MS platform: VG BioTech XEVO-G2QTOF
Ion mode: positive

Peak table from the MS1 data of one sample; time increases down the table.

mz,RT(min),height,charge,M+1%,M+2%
163.039,6.56,4.0e2,-,-,-
186.958,6.56,1.3e2,-,-,-
655.274,6.57,2.4e2,-,-,-
90.507,6.57,2.0e2,-,-,-
624.177,6.57,1.5e2,-,-,-
277.220,6.57,3.1e2,-,-,-
111.522,6.57,2.0e2,-,-,-
195.992,6.57,1.4e2,-,-,-
151.034,6.57,1.3e2,-,-,-
109.102,6.57,1.1e2,-,-,-
620.332,6.57,2.8e2,-,-,-
621.330,6.57,1.9e2,-,-,-
139.111,6.57,1.9e2,-,-,-
674.239,6.57,1.8e2,-,-,-
149.929,6.57,1.5e2,-,-,-
1083.180,6.57,1.4e2,-,-,-
565.216,6.58,4.2e2,-,-,-
525.168,6.58,2.0e2,-,-,-
185.154,6.58,1.9e2,-,-,-
509.189,6.58,2.1e2,-,-,-
609.150,6.58,1.4e2,-,-,-
648.215,6.58,2.5e2,-,-,-
163.035,6.58,2.3e2,-,-,-
186.955,6.58,1.6e2,-,-,-
154.989,6.58,1.4e2,-,-,-
293.208,6.59,1.8e2,-,-,-
147.929,6.59,1.3e2,-,-,-
130.048,6.60,1.7e2,-,-,-
326.083,6.61,4.1e2,-,-,-
333.592,6.61,1.9e2,-,-,-
431.181,6.63,5.2e2,-,-,-
325.091,6.63,5.0e2,-,-,-
251.142,6.67,2.5e2,-,-,-
431.315,6.67,1.5e2,-,-,-
1082.887,6.67,1.4e2,-,-,-
525.211,6.67,1.3e2,-,-,-
924.439,6.67,1.2e2,-,-,-
449.234,6.68,1.7e2,-,-,-
192.139,6.69,5.1e2,-,-,-
130.969,6.69,1.4e2,-,-,-
190.960,6.70,1.8e2,-,-,-
139.990,6.70,1.6e2,-,-,-
651.279,6.72,2.3e2,-,-,-
511.206,6.72,2.2e2,-,-,-
721.380,6.72,1.7e2,-,-,-
578.191,6.73,1.9e2,-,-,-
449.098,6.74,2.1e2,-,-,-
557.247,6.74,1.5e2,-,-,-
355.105,6.75,1.8e2,-,-,-
143.037,6.75,1.1e2,-,-,-
340.102,6.75,2.2e2,-,-,-
513.209,6.75,1.8e2,-,-,-
496.209,6.75,3.4e2,-,-,-
169.977,6.75,1.9e2,-,-,-
510.171,6.75,1.9e2,-,-,-
543.223,6.75,1.7e2,-,-,-
128.951,6.75,1.3e2,-,-,-
586.283,6.76,4.0e2,-,-,-
503.211,6.76,3.4e2,1,48,39
523.216,6.76,3.3e2,-,-,-
183.136,6.76,1.4e2,-,-,-
509.195,6.76,3.6e2,-,-,-
557.257,6.76,2.6e2,-,-,-
128.949,6.77,1.9e2,-,-,-
90.505,6.77,1.6e2,-,-,-
135.116,6.77,1.1e2,-,-,-
130.050,6.77,1.5e2,-,-,-
147.116,6.77,1.3e2,-,-,-
540.239,6.78,4.8e2,-,-,-
223.991,6.78,1.3e2,-,-,-
143.039,6.78,1.4e2,-,-,-
528.195,6.79,3.5e2,-,-,-
579.171,6.79,2.4e2,-,-,-
199.168,6.79,1.3e2,-,-,-
399.319,6.79,1.1e2,-,-,-
251.136,6.80,2.6e2,-,-,-
142.122,6.80,2.0e2,-,-,-
111.523,6.80,1.5e2,-,-,-
156.990,6.80,1.3e2,-,-,-
922.435,6.82,1.3e2,-,-,-
171.991,6.82,1.2e2,-,-,-
139.990,6.83,1.6e2,-,-,-
223.169,6.83,1.3e2,-,-,-
163.039,6.83,3.7e2,-,-,-
295.225,6.83,2.6e2,-,-,-
169.975,6.83,1.8e2,-,-,-
184.988,6.83,1.7e2,-,-,-
109.102,6.83,1.4e2,-,-,-
449.105,6.83,3.2e2,-,-,-
113.015,6.83,1.6e2,-,-,-
153.125,6.84,2.2e2,-,-,-
519.192,6.84,2.2e2,-,-,-
186.955,6.84,2.1e2,-,-,-
139.986,6.84,1.5e2,-,-,-
130.966,6.84,2.1e2,-,-,-
648.201,6.84,1.7e2,-,-,-
112.518,6.84,1.7e2,-,-,-
623.196,6.84,1.4e2,-,-,-
519.213,6.84,2.1e2,-,-,-
141.981,6.84,1.6e2,-,-,-
